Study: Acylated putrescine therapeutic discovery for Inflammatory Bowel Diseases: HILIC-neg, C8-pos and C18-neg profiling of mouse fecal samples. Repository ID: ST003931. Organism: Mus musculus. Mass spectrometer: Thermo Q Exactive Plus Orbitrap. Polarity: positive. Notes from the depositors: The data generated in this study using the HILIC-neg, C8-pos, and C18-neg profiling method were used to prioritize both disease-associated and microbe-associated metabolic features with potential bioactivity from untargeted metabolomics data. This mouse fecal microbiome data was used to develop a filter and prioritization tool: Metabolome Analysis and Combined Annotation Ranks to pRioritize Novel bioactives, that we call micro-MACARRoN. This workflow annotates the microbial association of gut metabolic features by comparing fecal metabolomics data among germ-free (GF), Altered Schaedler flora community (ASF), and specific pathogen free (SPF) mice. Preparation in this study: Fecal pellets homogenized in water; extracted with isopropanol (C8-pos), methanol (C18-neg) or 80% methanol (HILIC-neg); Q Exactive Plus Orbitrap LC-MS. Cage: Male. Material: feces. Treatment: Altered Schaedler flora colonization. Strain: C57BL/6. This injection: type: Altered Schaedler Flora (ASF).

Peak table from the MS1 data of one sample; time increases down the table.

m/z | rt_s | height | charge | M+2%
614.446 | 322 | 2.5e5 | 2 | -
783.562 | 322 | 2.4e5 | - | -
528.385 | 322 | 2.4e5 | - | -
404.281 | 323 | 9.5e5 | - | -
649.470 | 323 | 9.2e5 | - | -
713.509 | 323 | 9.0e5 | - | -
378.266 | 323 | 8.3e5 | - | -
353.283 | 323 | 5.8e5 | - | -
675.485 | 323 | 5.6e5 | - | -
659.475 | 323 | 3.3e5 | - | -
945.720 | 323 | 3.0e5 | - | -
483.254 | 323 | 2.9e5 | - | -
366.184 | 323 | 2.8e5 | - | -
712.513 | 323 | 2.7e5 | - | -
734.520 | 323 | 2.6e5 | - | -
929.710 | 323 | 2.3e5 | 1 | -
337.204 | 323 | 4.1e5 | - | -
349.211 | 323 | 3.9e5 | - | -
392.280 | 323 | 3.6e5 | - | -
270.278 | 323 | 3.3e5 | - | -
457.240 | 323 | 2.9e5 | - | -
418.297 | 323 | 3.3e5 | - | -
462.369 | 323 | 2.5e5 | - | -
614.398 | 323 | 2.3e5 | - | -
305.247 | 323 | 7.4e5 | - | -
942.716 | 323 | 3.6e5 | - | -
538.033 | 323 | 2.3e5 | - | -
480.404 | 324 | 1.3e6 | 1 | -
379.215 | 324 | 1.1e6 | - | -
266.172 | 324 | 1.0e6 | - | -
351.229 | 324 | 7.2e5 | - | -
378.231 | 324 | 5.0e5 | - | -
879.673 | 324 | 4.0e5 | 1 | -
636.459 | 324 | 3.9e5 | - | -
683.386 | 324 | 3.5e5 | 1 | -
639.387 | 324 | 3.1e5 | - | -
917.620 | 324 | 1.2e6 | 1 | 22
337.167 | 324 | 5.7e5 | 1 | 45
365.199 | 324 | 4.8e5 | - | -
451.300 | 324 | 2.4e5 | - | -
281.247 | 324 | 2.3e5 | - | -
655.487 | 324 | 6.4e5 | 1 | -
432.383 | 324 | 5.9e5 | 1 | -
923.637 | 324 | 5.9e5 | 1 | -
450.297 | 324 | 4.5e5 | - | -
739.530 | 324 | 4.0e5 | - | -
336.325 | 324 | 1.3e6 | 1 | -
351.220 | 324 | 4.3e5 | 1 | -
263.236 | 324 | 3.6e5 | - | -
323.257 | 324 | 3.1e5 | 1 | -
421.305 | 325 | 6.0e5 | - | -
401.197 | 325 | 3.9e5 | 1 | -
479.312 | 325 | 3.1e5 | - | -
443.350 | 325 | 2.9e5 | - | -
380.218 | 325 | 2.8e5 | - | -
387.181 | 325 | 9.4e5 | 1 | -
423.325 | 325 | 2.5e5 | - | -
627.432 | 326 | 6.2e5 | 1 | -
247.132 | 326 | 5.9e5 | 1 | -
361.271 | 326 | 3.0e5 | 1 | -
457.330 | 326 | 5.2e5 | 1 | -
429.297 | 326 | 3.5e5 | 1 | -
424.341 | 326 | 3.2e5 | - | -
356.315 | 326 | 3.1e5 | - | -
497.430 | 326 | 2.6e5 | 1 | -
407.315 | 326 | 2.8e5 | - | -
597.519 | 326 | 2.3e5 | - | -
552.708 | 326 | 2.4e5 | - | -
459.346 | 327 | 4.1e5 | 1 | -
689.402 | 327 | 2.6e5 | - | -
429.335 | 327 | 2.4e5 | 1 | -
504.305 | 327 | 5.5e5 | 1 | -
393.198 | 327 | 3.2e5 | 1 | -
308.294 | 327 | 5.1e5 | 1 | -
309.276 | 327 | 4.6e5 | - | -
394.330 | 327 | 3.3e5 | - | -
290.283 | 328 | 2.9e5 | 1 | -
273.257 | 328 | 7.7e5 | 1 | -
394.294 | 328 | 6.7e5 | 1 | -
455.168 | 328 | 2.5e5 | 1 | -
313.249 | 328 | 2.5e5 | 1 | -
558.050 | 329 | 3.3e5 | 3 | -
566.348 | 329 | 8.0e5 | 1 | -
754.034 | 330 | 3.3e5 | - | -
537.717 | 330 | 3.0e5 | 3 | -
405.297 | 330 | 5.2e5 | - | -
775.545 | 330 | 3.0e5 | 2 | -
572.725 | 330 | 2.7e5 | 3 | -
523.042 | 331 | 4.1e5 | 3 | -
296.219 | 331 | 5.5e5 | - | -
508.366 | 331 | 3.9e5 | 3 | -
449.153 | 331 | 3.2e5 | - | -
493.691 | 331 | 3.1e5 | 3 | -
731.519 | 331 | 4.9e5 | 2 | -
479.016 | 331 | 2.8e5 | 3 | -
424.281 | 332 | 6.5e5 | 1 | -
687.995 | 332 | 3.8e5 | - | -
348.289 | 332 | 8.5e5 | 1 | -
458.398 | 332 | 6.3e5 | - | -
710.008 | 332 | 4.5e5 | 2 | -
